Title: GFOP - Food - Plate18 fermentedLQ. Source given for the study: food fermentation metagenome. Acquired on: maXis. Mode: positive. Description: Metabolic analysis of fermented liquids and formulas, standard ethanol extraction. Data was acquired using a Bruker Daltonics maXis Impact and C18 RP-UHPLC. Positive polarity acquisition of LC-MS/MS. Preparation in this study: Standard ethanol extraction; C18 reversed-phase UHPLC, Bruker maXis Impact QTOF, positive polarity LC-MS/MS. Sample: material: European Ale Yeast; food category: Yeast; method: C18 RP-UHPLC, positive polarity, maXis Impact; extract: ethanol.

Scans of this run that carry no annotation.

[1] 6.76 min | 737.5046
**S (above 25% of base peak)** 737.5032
**W (below 5%)** 373.1966 / 386.2296 / 393.1663 / 395.1810 / 405.1611 / 423.1674 / 639.2910 / 640.2990 / 644.0187

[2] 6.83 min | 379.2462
**S (above 25% of base peak)** 379.2465
**M (5-25%)** 319.2229
**W (below 5%)** 320.2243

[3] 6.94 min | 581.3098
**S (above 25% of base peak)** 155.0106 / 184.0736 / 339.2902
**M (5-25%)** 98.9855 / 104.1083 / 247.2445 / 265.2530 / 317.0675 / 340.2939 / 347.2100

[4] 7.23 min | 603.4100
**S (above 25% of base peak)** 341.3071 / 603.4093
**M (5-25%)** 342.3080 / 485.2669
**W (below 5%)** 71.0885 / 146.9823 / 339.2907 / 487.2638 / 544.3368 / 562.3682

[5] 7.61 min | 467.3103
**S (above 25% of base peak)** 467.3087
**M (5-25%)** 464.3006 / 464.7963
**W (below 5%)** 175.1373 / 375.2445

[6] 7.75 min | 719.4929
**S (above 25% of base peak)** 719.4931
**W (below 5%)** 719.2805

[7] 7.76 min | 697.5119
**S (above 25% of base peak)** 157.1235
**M (5-25%)** 99.0826 / 115.0755 / 117.0905 / 158.1254 / 337.1056 / 661.4694

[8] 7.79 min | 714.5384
**S (above 25% of base peak)** 157.1236
**M (5-25%)** 99.0794 / 115.0736 / 158.1262 / 215.1667 / 216.1678 / 233.1710 / 677.4489 / 714.5392
**W (below 5%)** 234.1730

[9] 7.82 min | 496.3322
**S (above 25% of base peak)** 496.3299
**W (below 5%)** 184.0754

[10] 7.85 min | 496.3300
**S (above 25% of base peak)** 496.3311
**W (below 5%)** 117.0927 / 493.8303

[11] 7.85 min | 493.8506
**S (above 25% of base peak)** 389.2474

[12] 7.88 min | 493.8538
**S (above 25% of base peak)** 493.3284
